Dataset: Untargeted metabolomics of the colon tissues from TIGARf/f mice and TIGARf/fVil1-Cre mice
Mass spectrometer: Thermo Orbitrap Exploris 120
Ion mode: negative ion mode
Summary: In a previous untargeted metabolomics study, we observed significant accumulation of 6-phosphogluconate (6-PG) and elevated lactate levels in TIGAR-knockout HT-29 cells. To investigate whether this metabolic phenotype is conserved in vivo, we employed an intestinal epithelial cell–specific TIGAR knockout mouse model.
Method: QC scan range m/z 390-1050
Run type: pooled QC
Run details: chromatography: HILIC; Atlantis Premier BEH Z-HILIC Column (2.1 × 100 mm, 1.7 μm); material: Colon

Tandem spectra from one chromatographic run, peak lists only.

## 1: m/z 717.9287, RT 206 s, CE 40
307.9149 [4]
256.0049 [3]
203.0870 [100]
203.0511 [3]
202.0788 [91]
201.0714 [44]
143.9909 [4]
119.9473 [5]
61.9884 [8]
57.9246 [3]

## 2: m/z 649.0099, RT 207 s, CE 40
560.0775 [3]
304.9406 [7]
222.9362 [6]
203.0870 [94]
202.0788 [100]
201.0714 [38]
141.0171 [12]
131.0787 [3]
116.9724 [5]
59.0139 [7]

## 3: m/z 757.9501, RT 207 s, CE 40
331.9611 [3]
329.8584 [3]
259.2495 [3]
249.9554 [3]
203.0871 [100]
202.9796 [3]
202.0788 [91]
201.0714 [35]
174.9455 [3]
61.9885 [8]

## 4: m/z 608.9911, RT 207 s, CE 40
606.9549 [3]
498.6724 [3]
203.0870 [100]
202.0788 [90]
201.0714 [43]
198.8929 [3]
116.9725 [12]
92.9282 [5]
61.9886 [3]
59.0139 [4]

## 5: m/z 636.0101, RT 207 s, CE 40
203.0873 [100]
202.9785 [5]
202.0788 [100]
201.0718 [42]
174.8069 [3]
143.9919 [8]
119.9472 [6]
81.9229 [3]
61.9885 [15]

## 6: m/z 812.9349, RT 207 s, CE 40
713.1144 [3]
606.9057 [3]
222.9371 [4]
203.0870 [100]
202.0788 [97]
201.0714 [42]
178.0805 [3]

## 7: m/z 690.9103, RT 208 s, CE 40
606.9113 [3]
280.9804 [3]
203.0867 [100]
203.0506 [3]
202.0788 [90]
201.0716 [40]
198.8931 [6]
116.9725 [6]
92.9280 [4]
59.0137 [4]

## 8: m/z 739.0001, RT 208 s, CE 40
709.8776 [3]
280.9064 [3]
246.9818 [6]
203.0871 [100]
202.0788 [92]
201.0709 [37]
141.0172 [8]
140.1357 [3]
89.9489 [3]
59.0137 [4]

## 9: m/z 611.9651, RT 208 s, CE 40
534.7517 [3]
203.0870 [91]
202.9782 [6]
202.0788 [100]
201.0713 [43]
119.9471 [8]
94.9253 [3]
88.0534 [3]
61.9884 [8]

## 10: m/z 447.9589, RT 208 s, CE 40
349.8738 [3]
203.0871 [100]
202.0788 [92]
201.0713 [41]
119.9472 [6]
117.8365 [3]
75.9347 [3]
61.9884 [6]

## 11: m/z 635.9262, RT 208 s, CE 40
258.1382 [3]
203.0872 [100]
202.0788 [91]
201.0716 [38]
143.9919 [3]
119.9480 [3]
61.9886 [6]
50.0273 [3]

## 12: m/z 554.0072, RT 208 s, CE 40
203.0869 [100]
203.0510 [3]
202.9775 [4]
202.0788 [97]
201.0711 [42]
124.9497 [3]
92.9282 [3]

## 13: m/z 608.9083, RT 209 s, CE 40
203.0872 [100]
203.0524 [3]
202.9778 [3]
202.0788 [96]
201.0719 [38]
116.9721 [4]
92.9283 [4]

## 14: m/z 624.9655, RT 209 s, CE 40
412.3538 [3]
203.0871 [100]
202.0788 [93]
202.0587 [2]
201.0718 [38]
119.9472 [3]
92.9287 [4]
75.9057 [3]

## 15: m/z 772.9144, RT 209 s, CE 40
623.5776 [3]
203.0876 [95]
202.9779 [4]
202.0788 [100]
201.0717 [41]
80.9765 [3]
58.8946 [3]

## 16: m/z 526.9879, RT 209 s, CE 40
275.8889 [3]
203.0872 [100]
202.9781 [3]
202.0788 [98]
201.0715 [48]
137.0361 [3]
94.9259 [3]
92.9283 [4]

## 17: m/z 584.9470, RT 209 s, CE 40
446.1775 [3]
203.0875 [93]
203.0521 [4]
202.9786 [4]
202.0788 [100]
201.0714 [42]
99.9601 [3]
95.9159 [3]
94.9255 [5]
92.9285 [7]

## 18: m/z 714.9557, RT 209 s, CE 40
364.2072 [3]
337.1891 [3]
203.0869 [100]
202.0788 [100]
201.0715 [44]
92.9282 [3]
74.9200 [3]
61.9884 [4]

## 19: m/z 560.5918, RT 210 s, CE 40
326.7609 [6]
270.7990 [5]
268.7998 [7]
210.8415 [6]
203.0870 [100]
202.0788 [74]
202.0557 [5]
201.0715 [38]
94.9253 [14]
92.9281 [29]

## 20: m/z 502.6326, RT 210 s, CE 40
270.7989 [8]
268.8011 [11]
266.8038 [4]
203.0873 [100]
202.0788 [83]
201.0715 [36]
152.8844 [9]
150.8874 [8]
94.9250 [27]
92.9282 [38]

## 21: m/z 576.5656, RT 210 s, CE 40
268.8018 [10]
266.8047 [5]
219.0826 [4]
210.8429 [5]
208.8472 [4]
203.0872 [100]
202.0788 [93]
201.0716 [39]
94.9252 [23]
92.9282 [30]

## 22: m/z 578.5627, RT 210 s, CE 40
498.8892 [3]
444.3802 [4]
270.8005 [6]
268.8006 [7]
203.0871 [100]
202.0788 [96]
201.0712 [43]
152.8849 [4]
94.9251 [21]
92.9281 [22]

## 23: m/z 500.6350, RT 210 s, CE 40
268.8009 [13]
266.8043 [13]
208.8463 [4]
203.0872 [100]
202.0788 [99]
201.0716 [40]
152.8842 [4]
150.8869 [10]
94.9254 [13]
92.9281 [50]

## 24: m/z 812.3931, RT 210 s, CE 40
270.7986 [7]
268.8011 [7]
266.8044 [4]
203.0875 [100]
202.9771 [6]
202.0788 [99]
201.0717 [43]
152.8848 [6]
94.9251 [14]
92.9279 [17]

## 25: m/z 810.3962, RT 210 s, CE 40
270.7972 [6]
268.8019 [9]
266.8050 [5]
203.0872 [100]
202.0788 [100]
201.0717 [44]
152.8848 [6]
150.8873 [5]
94.9253 [13]
92.9280 [23]

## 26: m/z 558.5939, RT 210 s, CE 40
268.8015 [10]
266.8037 [10]
210.8436 [4]
208.8479 [5]
203.0871 [100]
202.0788 [100]
201.0716 [45]
150.8869 [9]
94.9250 [10]
92.9280 [52]

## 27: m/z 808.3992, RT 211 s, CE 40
388.7665 [3]
379.0983 [4]
268.8004 [5]
266.8038 [7]
203.0870 [100]
202.0788 [93]
201.0714 [46]
169.9931 [3]
94.9253 [10]
92.9278 [20]

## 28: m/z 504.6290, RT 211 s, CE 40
270.7969 [14]
268.8011 [9]
203.0873 [100]
202.0788 [95]
201.0716 [45]
154.8813 [6]
150.8869 [5]
119.0174 [7]
94.9252 [39]
92.9280 [30]

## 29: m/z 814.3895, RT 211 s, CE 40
714.3729 [3]
270.7987 [7]
203.0873 [100]
202.0788 [93]
201.0710 [45]
134.1009 [3]
96.9221 [4]
94.9255 [10]
92.9284 [8]
55.0295 [3]

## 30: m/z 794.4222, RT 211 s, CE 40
676.3297 [3]
560.5865 [4]
286.2728 [3]
268.8014 [9]
203.0872 [100]
202.0788 [100]
201.0714 [49]
150.8871 [4]
94.9256 [8]
92.9280 [19]

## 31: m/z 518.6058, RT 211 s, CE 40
270.7986 [6]
268.8011 [14]
210.8429 [6]
203.0875 [100]
202.0788 [88]
201.0714 [42]
152.8840 [9]
150.8873 [8]
94.9252 [30]
92.9281 [44]

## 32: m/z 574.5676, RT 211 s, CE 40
268.8011 [9]
266.8043 [7]
208.8451 [4]
203.0869 [100]
202.0788 [84]
202.0554 [6]
201.0712 [39]
150.8870 [10]
94.9256 [9]
92.9281 [36]

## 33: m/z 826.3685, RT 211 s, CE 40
328.7569 [4]
268.8018 [6]
210.8435 [4]
203.0873 [100]
203.0526 [4]
202.0788 [98]
201.0717 [42]
150.8875 [6]
94.9250 [8]
92.9283 [13]

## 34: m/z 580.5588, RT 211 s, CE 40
272.7969 [3]
270.8001 [4]
203.0870 [100]
202.0788 [84]
201.0714 [35]
163.9505 [3]
161.9931 [4]
96.9222 [4]
94.9252 [18]
92.9282 [11]

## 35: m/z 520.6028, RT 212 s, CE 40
270.7994 [3]
268.8010 [4]
219.0828 [3]
203.0872 [100]
202.0788 [90]
201.0716 [39]
201.0494 [3]
152.8845 [3]
94.9251 [11]
92.9280 [13]

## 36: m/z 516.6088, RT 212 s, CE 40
268.8012 [4]
266.8042 [4]
203.0872 [100]
202.9778 [3]
202.0788 [95]
201.0715 [40]
152.8850 [2]
150.8874 [3]
94.9251 [6]
92.9280 [17]

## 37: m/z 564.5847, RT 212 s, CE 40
270.7980 [4]
265.1453 [2]
219.0823 [3]
203.0872 [100]
202.0788 [92]
201.0714 [40]
96.9223 [2]
94.9252 [9]
92.9284 [5]

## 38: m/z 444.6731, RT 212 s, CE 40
270.7976 [4]
268.8012 [4]
203.0871 [100]
202.9778 [3]
202.0788 [98]
201.0718 [37]
152.8839 [3]
150.8870 [2]
94.9254 [16]
92.9279 [16]

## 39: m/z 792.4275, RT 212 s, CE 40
757.0779 [2]
268.8009 [2]
266.8036 [2]
219.0822 [3]
203.0871 [100]
202.9781 [2]
202.0788 [89]
201.0716 [37]
94.9251 [3]
92.9284 [6]

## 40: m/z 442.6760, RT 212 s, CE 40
424.2522 [2]
268.8035 [4]
208.8461 [3]
203.0871 [100]
202.9780 [2]
202.0788 [97]
201.0715 [38]
94.9253 [6]
92.9281 [18]

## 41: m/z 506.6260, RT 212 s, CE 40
272.7947 [2]
270.7974 [3]
203.1225 [2]
203.0872 [100]
202.9777 [4]
202.0788 [98]
201.0713 [45]
152.8854 [2]
94.9253 [7]
92.9283 [3]

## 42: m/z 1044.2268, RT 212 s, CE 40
635.4440 [1]
620.5045 [1]
203.0871 [100]
202.0788 [91]
201.0717 [43]
196.1930 [1]
94.9256 [2]
92.9281 [2]

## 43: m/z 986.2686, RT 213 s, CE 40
795.3541 [2]
612.1810 [2]
439.8838 [2]
272.8921 [2]
219.0823 [2]
203.0873 [100]
202.9783 [2]
202.0788 [91]
201.0714 [39]
172.1218 [2]

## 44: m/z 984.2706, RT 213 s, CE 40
667.7346 [2]
658.8441 [2]
256.2105 [2]
219.0829 [4]
203.0872 [100]
202.9775 [4]
202.0788 [100]
201.0715 [43]
61.9886 [4]

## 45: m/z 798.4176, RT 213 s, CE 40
736.0889 [2]
499.3276 [2]
403.3084 [2]
265.3291 [1]
219.0829 [3]
203.0871 [100]
202.9790 [2]
202.0788 [96]
201.0712 [43]
149.1063 [2]

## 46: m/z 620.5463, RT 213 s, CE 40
219.0822 [3]
203.0870 [100]
202.9773 [3]
202.0788 [94]
201.0715 [41]
94.9252 [2]
92.9279 [3]

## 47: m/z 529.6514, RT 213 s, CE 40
302.0263 [2]
246.8408 [2]
219.0818 [4]
203.0871 [100]
202.9788 [3]
202.0788 [93]
201.0717 [43]
160.9886 [2]
119.9476 [2]
61.9886 [2]

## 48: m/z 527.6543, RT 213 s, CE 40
316.7579 [1]
242.2334 [1]
219.0835 [2]
203.0872 [100]
202.9787 [4]
202.0788 [94]
201.0713 [47]
116.9729 [4]
62.8914 [1]

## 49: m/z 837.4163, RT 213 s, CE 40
219.0829 [3]
204.9290 [2]
203.0872 [100]
202.9779 [2]
202.0788 [92]
201.0718 [39]
146.9662 [2]
141.0181 [2]
61.9885 [3]

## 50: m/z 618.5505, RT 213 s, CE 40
503.2961 [2]
247.1913 [2]
219.0813 [2]
203.0869 [100]
202.0788 [93]
201.0714 [45]
170.2009 [2]
92.9281 [2]

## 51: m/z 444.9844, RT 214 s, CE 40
219.0835 [2]
203.0872 [100]
202.9782 [2]
202.0788 [95]
202.0584 [2]
202.0254 [1]
201.0714 [45]
116.9724 [10]

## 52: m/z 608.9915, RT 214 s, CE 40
219.0815 [3]
203.0870 [100]
202.0788 [85]
201.0719 [37]
198.8934 [2]
141.0169 [2]
116.9726 [7]
92.9284 [2]
59.0139 [2]

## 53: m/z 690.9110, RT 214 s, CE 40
362.8968 [3]
267.7699 [2]
219.0821 [4]
203.0871 [100]
202.9778 [3]
202.0788 [93]
201.0715 [41]
198.8920 [3]
116.9725 [4]
92.9285 [2]

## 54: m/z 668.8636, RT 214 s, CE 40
577.8149 [2]
291.1241 [2]
219.0818 [3]
203.0871 [100]
202.0788 [95]
201.0717 [39]
132.9446 [1]
100.9293 [2]
94.9252 [2]
70.0818 [1]

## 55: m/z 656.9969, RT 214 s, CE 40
410.9896 [8]
328.9830 [11]
246.9823 [15]
203.0871 [100]
202.9781 [3]
202.0788 [100]
201.0714 [40]
175.8372 [2]
141.0166 [13]
59.0140 [10]

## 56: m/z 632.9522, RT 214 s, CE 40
386.9410 [6]
305.0241 [4]
304.9413 [7]
222.9378 [8]
203.0870 [100]
202.0788 [88]
201.0715 [37]
141.0169 [21]
116.9727 [8]
59.0140 [15]

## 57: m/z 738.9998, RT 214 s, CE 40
410.9877 [9]
328.9855 [8]
246.9808 [15]
219.0817 [3]
203.0871 [100]
202.0788 [90]
201.0715 [42]
141.0170 [9]
61.9887 [3]
59.0140 [6]

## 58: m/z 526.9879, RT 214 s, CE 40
461.4724 [2]
461.3525 [3]
219.0816 [2]
203.0872 [100]
202.0788 [88]
201.0717 [45]
142.0753 [2]
116.9728 [9]
96.0492 [2]

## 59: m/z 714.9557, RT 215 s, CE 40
386.9397 [7]
304.9395 [5]
272.8962 [3]
222.9368 [10]
203.0874 [100]
202.0788 [97]
201.0716 [52]
141.0173 [9]
116.9728 [6]
59.0141 [9]

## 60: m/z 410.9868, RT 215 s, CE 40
246.9827 [12]
203.0871 [100]
203.0518 [2]
202.9778 [3]
202.0788 [88]
201.0714 [44]
141.1637 [2]
141.0172 [10]
59.0139 [9]
58.0603 [2]

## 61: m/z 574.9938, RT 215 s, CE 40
328.9850 [8]
272.8061 [2]
246.9822 [8]
219.0812 [2]
203.0870 [100]
202.0788 [84]
201.0718 [40]
195.2359 [2]
141.0174 [6]
59.0141 [8]

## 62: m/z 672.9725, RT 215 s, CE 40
606.9453 [3]
410.9876 [4]
328.9857 [8]
246.9820 [13]
203.0872 [100]
203.0536 [3]
202.0788 [91]
201.0717 [44]
141.0174 [9]
59.0140 [8]

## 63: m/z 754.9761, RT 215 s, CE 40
410.9874 [6]
328.9836 [7]
246.9822 [13]
219.0835 [3]
203.0871 [99]
202.9778 [5]
202.0788 [100]
201.0720 [40]
141.0175 [8]
59.0139 [7]

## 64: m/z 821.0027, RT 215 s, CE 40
403.0908 [3]
328.9859 [4]
246.9828 [10]
219.0807 [3]
203.0872 [100]
202.9779 [3]
202.0788 [88]
201.0715 [41]
141.0172 [7]
59.0139 [6]

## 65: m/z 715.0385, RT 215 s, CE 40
386.9442 [8]
304.9404 [4]
222.9370 [10]
203.0871 [100]
203.0502 [5]
202.0788 [89]
201.0714 [49]
141.0171 [12]
116.9727 [6]
59.0140 [8]

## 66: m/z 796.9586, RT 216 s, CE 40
403.6514 [2]
386.9422 [4]
304.9416 [5]
222.9367 [6]
203.0872 [100]
202.9774 [3]
202.0788 [90]
201.0711 [40]
116.9727 [6]
61.9884 [3]

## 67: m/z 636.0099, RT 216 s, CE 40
448.2752 [2]
304.1164 [2]
203.0869 [100]
203.0514 [3]
202.0788 [92]
201.0717 [36]
189.8424 [2]
143.9924 [6]
119.9474 [2]
61.9884 [13]

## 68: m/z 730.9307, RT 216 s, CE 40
304.9408 [4]
222.9363 [6]
203.0874 [100]
202.1030 [5]
202.0788 [95]
202.0533 [3]
201.0716 [42]
141.0172 [5]
116.9727 [6]
59.0140 [4]

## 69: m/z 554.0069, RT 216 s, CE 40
307.9139 [3]
236.9253 [2]
219.0814 [2]
203.0869 [100]
202.9779 [2]
202.0788 [89]
201.0713 [44]
143.9919 [5]
62.0226 [2]
61.9883 [10]

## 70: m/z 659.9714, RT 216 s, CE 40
471.3790 [3]
410.9092 [3]
331.9596 [6]
203.0871 [100]
202.0788 [100]
201.0714 [52]
143.9923 [4]
103.9983 [3]
61.9882 [13]

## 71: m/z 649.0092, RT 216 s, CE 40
386.9441 [4]
304.9410 [5]
222.9364 [4]
203.0870 [100]
202.0788 [92]
201.0715 [42]
141.0171 [10]
128.8389 [3]
116.9732 [5]
59.0140 [10]

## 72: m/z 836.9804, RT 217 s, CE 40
459.7617 [3]
410.9857 [3]
328.9862 [6]
246.9820 [10]
203.0872 [94]
202.0788 [100]
201.0718 [41]
141.0165 [7]
61.9885 [5]
59.0140 [6]

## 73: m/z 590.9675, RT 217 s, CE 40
507.2544 [3]
328.9844 [6]
246.9824 [6]
203.0873 [100]
202.0788 [91]
202.0584 [2]
201.0717 [42]
183.9108 [3]
141.0176 [8]
59.0141 [7]

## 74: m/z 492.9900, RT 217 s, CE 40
328.9865 [7]
246.9815 [10]
203.0869 [100]
203.0507 [4]
202.0788 [97]
201.0713 [38]
141.0170 [7]
59.0139 [8]
51.9261 [3]

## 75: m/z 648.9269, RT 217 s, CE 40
638.0446 [2]
304.9392 [5]
222.9376 [5]
203.0870 [100]
202.0788 [85]
201.0713 [40]
141.0172 [10]
116.9726 [7]
71.9759 [3]
59.0139 [8]

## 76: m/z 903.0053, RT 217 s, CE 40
517.1857 [3]
446.4740 [3]
410.9852 [3]
246.9804 [6]
203.0872 [100]
202.0788 [90]
201.0716 [38]
141.0179 [4]
61.9886 [9]
59.0138 [4]

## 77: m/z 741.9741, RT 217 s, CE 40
421.3492 [3]
394.7863 [3]
333.7534 [3]
331.9596 [6]
203.0872 [100]
202.0788 [88]
201.0712 [44]
121.8448 [2]
61.9884 [13]

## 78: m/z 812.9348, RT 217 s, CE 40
550.5383 [4]
468.9401 [3]
386.9434 [3]
304.9414 [4]
222.9378 [7]
203.0872 [94]
202.0788 [100]
201.0719 [48]
116.9731 [4]
61.9887 [4]

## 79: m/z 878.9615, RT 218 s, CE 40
630.4374 [3]
386.9423 [3]
311.7177 [3]
304.9395 [3]
222.9350 [5]
203.0871 [100]
202.0788 [86]
201.0712 [47]
116.9723 [3]
61.9884 [6]

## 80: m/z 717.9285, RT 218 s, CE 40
269.2107 [3]
203.0871 [100]
202.9791 [4]
202.0788 [93]
201.0718 [41]
143.9933 [4]
133.1632 [3]
119.9475 [4]
111.0679 [3]
61.9885 [8]

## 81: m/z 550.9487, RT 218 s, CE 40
305.0218 [4]
304.9416 [6]
223.0211 [6]
222.9370 [7]
203.0872 [98]
202.0788 [100]
201.0717 [43]
141.0170 [47]
116.9727 [7]
59.0139 [29]

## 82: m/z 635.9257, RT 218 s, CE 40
433.1031 [4]
389.9098 [4]
203.0872 [100]
202.9776 [3]
202.0788 [93]
201.0716 [42]
143.9918 [13]
119.9471 [3]
72.8902 [3]
61.9884 [15]

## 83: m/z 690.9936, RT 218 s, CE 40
606.9767 [3]
483.2709 [3]
298.0786 [3]
203.0871 [98]
202.0788 [100]
201.0722 [40]
198.8923 [5]
190.9722 [3]
116.9729 [10]
92.9281 [3]

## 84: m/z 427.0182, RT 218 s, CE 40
269.7539 [3]
203.0876 [99]
202.0788 [100]
202.0569 [3]
201.0714 [44]
141.0177 [9]
113.9378 [3]
59.0139 [11]

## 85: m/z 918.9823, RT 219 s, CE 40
909.2935 [3]
765.8503 [3]
479.9810 [3]
328.9855 [5]
246.9822 [7]
203.0868 [100]
202.0788 [95]
201.0713 [42]
141.0180 [4]
61.9885 [3]

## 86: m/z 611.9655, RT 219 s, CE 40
314.2688 [2]
222.2690 [3]
214.7916 [3]
203.0871 [100]
202.0788 [88]
201.0715 [38]
191.9226 [3]
119.9473 [9]
61.9885 [7]

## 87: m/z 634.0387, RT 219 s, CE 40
499.9493 [3]
415.4042 [3]
342.9162 [3]
203.0869 [100]
202.0788 [91]
201.0714 [38]
146.9656 [3]
141.0175 [4]
66.0669 [3]
59.0139 [6]

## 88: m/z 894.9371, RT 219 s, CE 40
345.2151 [3]
248.9257 [3]
235.2808 [3]
222.9365 [4]
203.0868 [100]
202.9780 [5]
202.0788 [89]
201.0716 [37]
116.9724 [6]
61.9885 [6]

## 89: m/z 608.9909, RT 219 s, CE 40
606.9520 [3]
357.6565 [3]
203.0871 [100]
203.0498 [4]
202.0788 [99]
201.0710 [43]
175.8882 [3]
116.9724 [14]
92.9285 [5]
54.9885 [3]

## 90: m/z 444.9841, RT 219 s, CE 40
436.9551 [3]
415.1629 [3]
203.0869 [100]
203.0510 [3]
202.9783 [4]
202.0788 [97]
201.0718 [45]
171.9546 [3]
116.9728 [13]
73.9245 [3]

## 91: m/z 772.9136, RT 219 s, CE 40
431.1675 [3]
332.1409 [3]
246.9816 [3]
203.0871 [100]
203.0511 [5]
202.0788 [94]
201.0714 [44]
70.9512 [2]

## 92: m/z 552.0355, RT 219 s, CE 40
349.4273 [3]
250.1875 [3]
203.0873 [98]
202.0788 [100]
201.0718 [44]
141.0173 [5]
107.9769 [3]
59.0141 [6]

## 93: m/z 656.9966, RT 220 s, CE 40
410.9873 [7]
328.9857 [15]
246.9810 [26]
203.0870 [100]
202.9754 [3]
202.0788 [87]
201.0714 [44]
141.0169 [21]
59.0139 [10]

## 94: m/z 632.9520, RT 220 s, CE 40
386.9410 [6]
304.9407 [9]
223.0204 [5]
222.9369 [14]
203.0871 [100]
202.0788 [92]
201.0715 [50]
141.0173 [34]
116.9727 [11]
59.0140 [23]

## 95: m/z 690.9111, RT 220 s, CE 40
544.5370 [3]
280.9804 [3]
203.0873 [100]
202.0788 [94]
201.0721 [40]
131.1195 [3]
124.9697 [2]
116.9722 [4]
92.9286 [3]

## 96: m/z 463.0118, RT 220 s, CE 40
217.0033 [10]
203.0872 [100]
202.0788 [99]
201.0716 [45]
112.0955 [2]
59.0139 [7]

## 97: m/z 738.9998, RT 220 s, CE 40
410.9856 [13]
328.9859 [14]
246.9809 [28]
219.0813 [4]
203.0875 [100]
202.0788 [92]
201.0721 [44]
141.0172 [16]
61.9887 [3]
59.0141 [10]

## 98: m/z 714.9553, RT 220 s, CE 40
386.9423 [11]
304.9399 [7]
222.9370 [13]
203.0869 [100]
202.9773 [4]
202.0788 [90]
201.0712 [46]
141.0166 [18]
116.9730 [10]
59.0139 [9]

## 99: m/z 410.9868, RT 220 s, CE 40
246.9820 [13]
221.9265 [2]
203.0874 [98]
202.0788 [100]
201.0717 [38]
198.9441 [3]
189.9863 [3]
141.0172 [9]
59.0139 [13]

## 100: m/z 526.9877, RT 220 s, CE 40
238.2411 [3]
203.0869 [94]
202.0788 [100]
201.0716 [42]
182.8464 [3]
116.9731 [13]
100.9078 [3]
